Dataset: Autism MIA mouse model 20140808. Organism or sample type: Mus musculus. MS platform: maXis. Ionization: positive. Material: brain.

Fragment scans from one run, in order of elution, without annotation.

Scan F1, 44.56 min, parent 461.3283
#mass, rel_int
85.9699, 4
421.3191, 32
452.3105, 12
459.3024, 29
459.3385, 21
461.3247, 100

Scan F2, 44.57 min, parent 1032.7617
#mass, rel_int
146.9781, 40
184.0693, 41
497.4187, 30
500.3145, 33
549.4937, 35
571.4663, 61
673.5279, 40
697.5124, 35
726.4971, 33
732.5768, 33
743.5377, 45
748.2624, 36
752.5206, 36
754.5234, 100
754.6727, 33
755.5334, 51
757.5543, 35
771.4642, 31
823.5178, 33
896.5284, 35
1028.6154, 38
1032.7759, 70

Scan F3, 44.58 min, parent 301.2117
#mass, rel_int
64.0807, 90
103.0731, 85
198.0647, 100
212.2362, 95
257.2540, 100
271.1508, 85
290.9186, 85

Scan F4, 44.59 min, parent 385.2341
#mass, rel_int
186.1299, 26
211.1439, 23
255.2169, 23
263.0945, 18
345.2052, 17
347.2401, 29
350.3038, 26
355.2899, 17
381.2999, 20
382.3451, 17
383.2590, 27
385.2373, 100

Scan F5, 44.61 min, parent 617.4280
#mass, rel_int
66.0468, 40
153.0836, 67
194.0548, 62
233.1814, 70
267.7261, 60
301.2194, 40
310.3257, 57
360.2421, 42
460.1456, 47
484.8455, 57
513.3806, 53
535.2850, 42
543.3569, 73
553.8126, 43
584.8682, 100
614.3288, 42
614.4175, 67
614.4520, 60
614.4915, 60
615.3346, 40
615.4207, 63
615.5048, 30

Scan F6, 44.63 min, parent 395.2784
#mass, rel_int
178.1619, 32
179.0787, 48
184.0785, 30
239.0168, 16
264.2720, 30
284.0197, 30
314.1764, 19
340.3553, 32
347.8578, 13
379.3044, 33
379.3256, 36
393.1932, 29
393.2483, 26
395.2773, 100

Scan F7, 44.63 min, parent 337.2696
#mass, rel_int
295.1245, 38
303.3072, 21
322.7172, 44
326.8454, 19
335.2898, 30
337.2719, 100

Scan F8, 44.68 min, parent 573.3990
#mass, rel_int
349.1767, 37
502.3580, 20
505.2815, 32
506.2474, 22
525.4178, 32
534.2560, 38
557.4228, 32
569.4254, 28
570.3558, 32
570.4318, 32
571.2632, 15
571.3250, 21
571.3660, 27
571.4200, 43
571.4866, 25
573.4017, 100

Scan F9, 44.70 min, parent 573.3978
#mass, rel_int
172.1129, 85
181.0861, 50
319.2415, 67
349.2476, 23
407.1125, 88
437.1938, 81
528.3851, 44
544.0309, 71
553.3370, 46
570.8741, 100
571.3915, 75
571.7391, 19

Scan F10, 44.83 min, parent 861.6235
#mass, rel_int
146.9798, 60
172.1177, 18
184.0721, 76
184.0963, 17
339.2378, 24
414.7620, 21
513.2455, 18
549.4927, 19
558.3612, 21
673.5191, 18
674.5142, 44
675.5973, 19
677.5436, 32
679.5760, 18
728.5056, 17
798.5156, 18
799.4949, 39
857.5840, 100
857.6761, 18
858.6004, 56
859.5824, 26
859.6166, 23

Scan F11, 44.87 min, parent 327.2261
#mass, rel_int
144.0707, 5
267.2678, 40
279.7869, 57
296.1439, 33
310.1438, 33
325.1443, 35
325.1998, 29
325.2662, 69
327.2265, 100

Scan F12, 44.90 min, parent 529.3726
#mass, rel_int
311.1743, 9
324.1663, 19
327.2381, 18
331.2141, 18
359.2356, 13
395.2000, 23
463.2053, 30
463.3380, 15
474.3385, 23
476.3110, 24
515.4016, 11
526.4890, 16
527.3036, 26
527.3587, 11
527.4247, 15
529.3676, 100
